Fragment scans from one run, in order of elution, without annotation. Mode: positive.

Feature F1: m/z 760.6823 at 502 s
(193.1525 12)
(195.1370 98)
(196.1423 16)
(255.1549 37)
(338.3372 42)
(423.3431 100)
(424.3453 34)
(425.3425 9)
(464.3727 13)
(760.6774 18)

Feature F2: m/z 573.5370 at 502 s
(110.1049 4)
(123.1159 17)
(152.1098 3)
(434.3986 10)
(500.4444 19)
(501.4418 5)
(502.4545 4)
(571.1244 14)
(571.4006 12)
(573.5341 100)

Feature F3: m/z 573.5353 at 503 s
(123.1158 11)
(436.4153 4)
(482.4309 6)
(500.4447 15)
(501.4473 8)
(530.2948 5)
(571.1266 15)
(571.3993 32)
(571.5149 8)
(573.5362 100)

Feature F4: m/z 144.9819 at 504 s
(103.9545 13)
(115.9649 29)
(121.9650 100)
(144.9844 87)

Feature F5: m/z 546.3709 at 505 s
(263.0827 35)
(319.1422 40)
(375.2087 67)
(376.2090 12)
(431.2653 27)
(432.2696 19)
(487.3307 100)
(488.3381 32)
(489.3468 12)
(509.3152 15)

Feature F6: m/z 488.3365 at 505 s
(263.0816 39)
(264.0921 5)
(319.1441 37)
(320.1465 13)
(375.2080 100)
(376.2144 19)
(377.2062 8)
(431.2715 55)
(432.2713 25)
(488.3363 41)

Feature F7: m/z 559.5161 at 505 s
(95.0848 35)
(123.1159 42)
(190.1595 14)
(342.8203 15)
(486.4406 57)
(487.4258 18)
(505.3318 14)
(518.3027 13)
(557.4457 22)
(559.5137 100)

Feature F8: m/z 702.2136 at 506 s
(223.0634 48)
(281.0511 41)
(285.0104 22)
(299.0600 26)
(355.0701 65)
(356.0700 27)
(371.1005 100)
(372.1029 34)
(429.0884 27)
(445.1207 58)

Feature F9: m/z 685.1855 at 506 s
(223.0639 62)
(341.0200 43)
(355.0689 93)
(356.0744 41)
(359.0263 53)
(371.0992 100)
(372.1034 54)
(429.0835 73)
(445.1178 78)
(446.1191 38)

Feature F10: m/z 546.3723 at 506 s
(241.2149 18)
(263.0823 15)
(307.1922 27)
(375.2084 56)
(376.2063 21)
(431.2701 22)
(432.2761 19)
(487.3318 100)
(488.3371 23)
(509.3105 17)

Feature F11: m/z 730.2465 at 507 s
(101.0605 28)
(215.1237 54)
(268.9795 28)
(371.1021 74)
(401.9947 29)
(429.1033 28)
(631.3271 28)
(728.4715 42)
(728.5915 34)
(730.2427 100)

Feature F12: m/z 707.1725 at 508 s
(252.0047 4)
(268.9983 5)
(299.0693 4)
(372.0973 7)
(374.1011 4)
(375.0982 4)
(430.0896 9)
(447.1229 6)
(705.5021 7)
(707.1690 100)

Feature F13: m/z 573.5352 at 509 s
(123.1195 13)
(157.1236 6)
(283.1470 13)
(461.2426 6)
(500.4455 17)
(501.4428 7)
(502.4625 20)
(519.4548 5)
(571.3828 7)
(573.5355 100)

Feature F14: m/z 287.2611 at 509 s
(101.0609 100)
(149.1322 18)
(153.1611 16)
(193.1947 13)
(205.1908 18)
(230.1516 12)
(263.8908 9)
(267.2647 21)
(269.2467 12)
(287.2646 26)

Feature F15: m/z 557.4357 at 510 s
(163.0706 100)
(207.1000 51)
(239.1219 75)
(449.3602 65)
(449.3848 45)
(486.4307 50)
(515.3224 39)
(525.4125 86)
(526.4205 83)
(557.4417 66)

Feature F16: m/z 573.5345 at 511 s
(195.0206 5)
(257.2035 5)
(434.3965 8)
(500.4453 25)
(501.4530 10)
(502.4685 7)
(535.3301 5)
(571.3985 5)
(571.5341 6)
(573.5334 100)

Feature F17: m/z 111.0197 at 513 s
(110.0711 73)
(111.0470 5)
(111.0719 44)
(111.0909 100)

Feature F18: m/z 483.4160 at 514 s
(113.0595 13)
(119.0478 13)
(236.1980 12)
(256.2234 15)
(442.2932 14)
(463.3544 12)
(465.4001 20)
(480.3562 20)
(481.3495 13)
(483.4095 100)

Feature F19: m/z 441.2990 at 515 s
(92.0577 20)
(109.1013 17)
(153.0054 19)
(177.1618 23)
(183.1187 20)
(199.9642 100)
(227.2131 22)
(237.1635 19)
(253.9766 31)
(439.3590 50)

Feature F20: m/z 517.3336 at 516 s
(82.9430 3)
(137.1160 4)
(152.0469 4)
(313.1755 3)
(361.3011 3)
(363.2248 3)
(501.3540 5)
(515.3521 4)
(515.4386 3)
(517.3300 100)

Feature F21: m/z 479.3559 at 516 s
(221.1348 70)
(239.1462 37)
(293.1639 14)
(295.1736 7)
(311.1636 14)
(437.3041 7)
(441.2876 7)
(459.4110 7)
(477.3517 10)
(479.3521 100)

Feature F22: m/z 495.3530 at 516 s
(111.1222 19)
(114.0919 16)
(181.0642 16)
(237.1270 100)
(238.1447 24)
(309.1512 93)
(311.1872 17)
(455.3207 22)
(493.3662 19)
(495.3512 46)

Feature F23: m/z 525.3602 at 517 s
(133.1023 19)
(285.1440 24)
(313.1809 16)
(470.5236 19)
(479.3622 21)
(483.3456 19)
(483.3704 19)
(522.5015 16)
(523.4658 16)
(525.3531 100)

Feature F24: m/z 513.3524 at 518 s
(117.1058 12)
(207.2129 14)
(289.0963 51)
(290.1769 12)
(345.1543 39)
(401.2281 39)
(402.2301 33)
(457.2825 100)
(458.2769 22)
(513.3450 81)

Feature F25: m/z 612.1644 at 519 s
(223.0621 92)
(225.0397 40)
(267.0020 34)
(281.0498 74)
(297.0834 80)
(298.0843 33)
(299.0617 100)
(300.0631 43)
(355.0680 94)
(356.0712 39)

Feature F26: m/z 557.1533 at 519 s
(317.1222 26)
(373.1925 29)
(429.2514 31)
(430.2332 16)
(485.3245 38)
(486.3210 27)
(541.3809 96)
(542.3858 29)
(555.4359 20)
(557.1511 100)

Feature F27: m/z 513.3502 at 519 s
(118.0620 51)
(307.1104 60)
(419.2320 69)
(457.2828 77)
(458.2865 54)
(459.2695 67)
(473.3507 43)
(493.4486 47)
(511.3820 64)
(513.3528 100)

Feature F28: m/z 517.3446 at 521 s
(123.1191 9)
(251.0462 12)
(307.1037 12)
(363.1688 12)
(404.1998 10)
(419.2316 10)
(475.2889 10)
(476.2872 10)
(515.3318 100)
(517.3445 30)

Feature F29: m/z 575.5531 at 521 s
(123.1146 14)
(434.3861 6)
(436.4173 12)
(475.0024 7)
(500.4420 6)
(502.4548 14)
(503.4655 8)
(563.0764 22)
(573.5306 18)
(575.5486 100)

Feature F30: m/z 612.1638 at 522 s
(207.0311 50)
(223.0627 31)
(246.1961 24)
(281.0573 27)
(297.0809 100)
(299.0574 73)
(300.0648 29)
(355.0651 66)
(357.0686 22)
(371.1004 36)

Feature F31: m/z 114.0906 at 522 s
(86.0577 12)
(114.0908 100)

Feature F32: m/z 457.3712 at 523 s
(97.1008 75)
(121.0126 59)
(123.0093 69)
(127.0685 56)
(237.1640 58)
(257.1825 61)
(403.2327 100)
(441.3859 70)
(455.3086 85)
(455.3934 92)

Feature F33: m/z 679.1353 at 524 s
(123.1128 22)
(169.0447 23)
(205.1684 20)
(211.2238 20)
(255.9537 20)
(339.0887 22)
(423.1277 24)
(463.3672 21)
(677.4652 22)
(679.1315 100)

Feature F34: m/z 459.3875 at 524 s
(113.1334 27)
(163.1440 17)
(219.1721 14)
(241.2174 23)
(271.1617 15)
(273.2007 27)
(291.1996 21)
(414.3535 15)
(457.3363 25)
(459.3920 100)

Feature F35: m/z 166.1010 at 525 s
(124.0875 29)
(140.0763 4)
(166.0976 100)

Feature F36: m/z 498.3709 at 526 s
(159.0201 41)
(215.0833 100)
(216.0870 7)
(229.1016 6)
(271.1449 62)
(272.1501 9)
(312.1717 5)
(439.3327 60)
(440.3394 21)
(475.4027 4)

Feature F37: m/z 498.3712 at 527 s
(159.0202 38)
(215.0823 100)
(216.0884 7)
(229.0982 4)
(233.0934 4)
(271.1465 48)
(272.1512 11)
(312.1696 5)
(439.3347 52)
(440.3333 24)

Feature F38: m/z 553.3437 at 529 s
(99.0842 26)
(257.2084 100)
(268.0445 34)
(298.2086 26)
(497.2804 70)
(498.2768 86)
(537.4460 27)
(550.6219 66)
(551.3823 59)
(551.6404 40)

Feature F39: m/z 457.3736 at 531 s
(99.0246 67)
(170.1254 23)
(258.2122 29)
(309.2222 26)
(313.2072 32)
(411.3711 23)
(439.3582 30)
(455.3501 58)
(455.3888 44)
(457.3709 100)

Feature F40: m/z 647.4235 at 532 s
(348.1312 6)
(367.1071 5)
(423.1719 6)
(424.1608 6)
(479.2334 23)
(535.2919 9)
(536.2926 6)
(591.3539 19)
(645.3875 7)
(647.4218 100)

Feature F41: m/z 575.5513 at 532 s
(101.0720 9)
(193.2023 10)
(249.2620 13)
(282.2741 10)
(501.4505 12)
(502.4565 35)
(530.4071 10)
(557.4697 16)
(573.5329 55)
(575.5468 100)

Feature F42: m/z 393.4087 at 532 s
(109.0964 34)
(111.1164 100)
(177.0901 41)
(281.2271 34)
(283.1543 79)
(284.1522 91)
(322.2609 37)
(359.1996 45)
(373.3735 40)
(391.3855 39)

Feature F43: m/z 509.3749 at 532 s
(135.0177 65)
(139.1418 10)
(177.1610 10)
(323.1737 36)
(366.3624 10)
(448.3117 11)
(471.4854 13)
(489.4677 20)
(507.4880 15)
(509.3745 100)

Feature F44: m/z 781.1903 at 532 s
(101.0679 15)
(117.0920 16)
(189.2004 16)
(205.1296 20)
(236.1785 18)
(324.0718 15)
(331.0247 16)
(531.3515 15)
(693.9794 22)
(781.1922 100)

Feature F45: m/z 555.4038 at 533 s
(127.1105 23)
(256.2177 22)
(261.0690 33)
(385.1962 19)
(387.2266 22)
(509.5086 21)
(537.4173 17)
(539.4407 16)
(553.3981 62)
(555.4070 100)

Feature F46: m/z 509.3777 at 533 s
(135.0184 77)
(145.0996 36)
(163.0765 39)
(185.1316 34)
(321.1898 35)
(341.1954 56)
(351.3665 37)
(489.4611 38)
(507.4409 40)
(509.3797 100)

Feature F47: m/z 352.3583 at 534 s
(159.1111 15)
(181.2008 12)
(185.1160 11)
(193.1238 14)
(229.1742 12)
(243.2100 14)
(284.2980 12)
(335.2712 14)
(350.2845 10)
(352.3587 100)

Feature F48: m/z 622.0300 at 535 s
(240.0216 7)
(329.9545 7)
(335.2224 30)
(399.1220 7)
(497.2840 19)
(497.3287 7)
(511.2580 22)
(568.3588 8)
(620.4346 9)
(622.0286 100)

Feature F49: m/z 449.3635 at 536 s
(125.1282 25)
(137.1239 15)
(167.0351 17)
(254.9956 15)
(263.1704 14)
(339.2940 15)
(434.4330 13)
(447.3805 28)
(447.4119 14)
(449.3578 100)

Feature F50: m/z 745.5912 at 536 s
(161.1346 28)
(224.9863 31)
(238.9667 41)
(238.9984 45)
(309.0869 38)
(323.0938 37)
(393.1732 28)
(411.1874 30)
(412.3394 28)
(745.5844 100)

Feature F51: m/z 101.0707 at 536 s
(100.1131 12)
(101.0731 100)

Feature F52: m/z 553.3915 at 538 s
(160.0902 11)
(218.2032 14)
(298.3509 11)
(313.1760 21)
(313.2504 12)
(381.3593 14)
(531.3371 11)
(550.6249 31)
(551.6326 36)
(553.3905 100)

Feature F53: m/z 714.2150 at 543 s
(87.0452 12)
(187.0219 14)
(281.0549 15)
(355.0731 26)
(372.0986 14)
(429.1059 17)
(671.3736 17)
(712.1067 16)
(712.1921 23)
(714.2097 100)

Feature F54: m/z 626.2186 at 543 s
(223.0632 50)
(225.0455 28)
(299.0677 29)
(355.0692 63)
(357.0653 31)
(371.1009 100)
(372.0990 54)
(429.0909 30)
(445.1115 39)
(623.0273 36)

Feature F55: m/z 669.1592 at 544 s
(223.0635 21)
(266.9972 35)
(281.0505 20)
(297.0811 24)
(299.0605 27)
(355.0704 100)
(356.0692 27)
(357.0670 23)
(371.0991 77)
(373.0881 19)

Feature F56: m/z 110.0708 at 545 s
(101.7750 7)
(110.0709 100)

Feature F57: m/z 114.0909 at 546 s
(113.0739 12)
(114.0303 11)
(114.0908 100)

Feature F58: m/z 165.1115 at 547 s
(121.0770 13)
(124.0856 33)
(125.0881 13)
(148.0869 27)
(165.1122 100)

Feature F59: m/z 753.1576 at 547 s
(101.0583 14)
(139.1201 11)
(162.1257 11)
(229.9851 16)
(316.1518 10)
(399.7701 12)
(407.2993 14)
(750.5077 31)
(751.2105 10)
(753.1501 100)

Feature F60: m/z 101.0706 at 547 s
(100.0784 11)
(101.0702 100)
(101.1101 6)
(101.2586 2)

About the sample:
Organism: Homo sapiens
Acquired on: maXis
Material: saliva
Dentition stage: Mixed
Method: C18 reverse phase, ESI positive, maXis
Extract: methanol-water (4:1)
Clinical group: healthy, caries free
Study: Children Saliva
MassIVE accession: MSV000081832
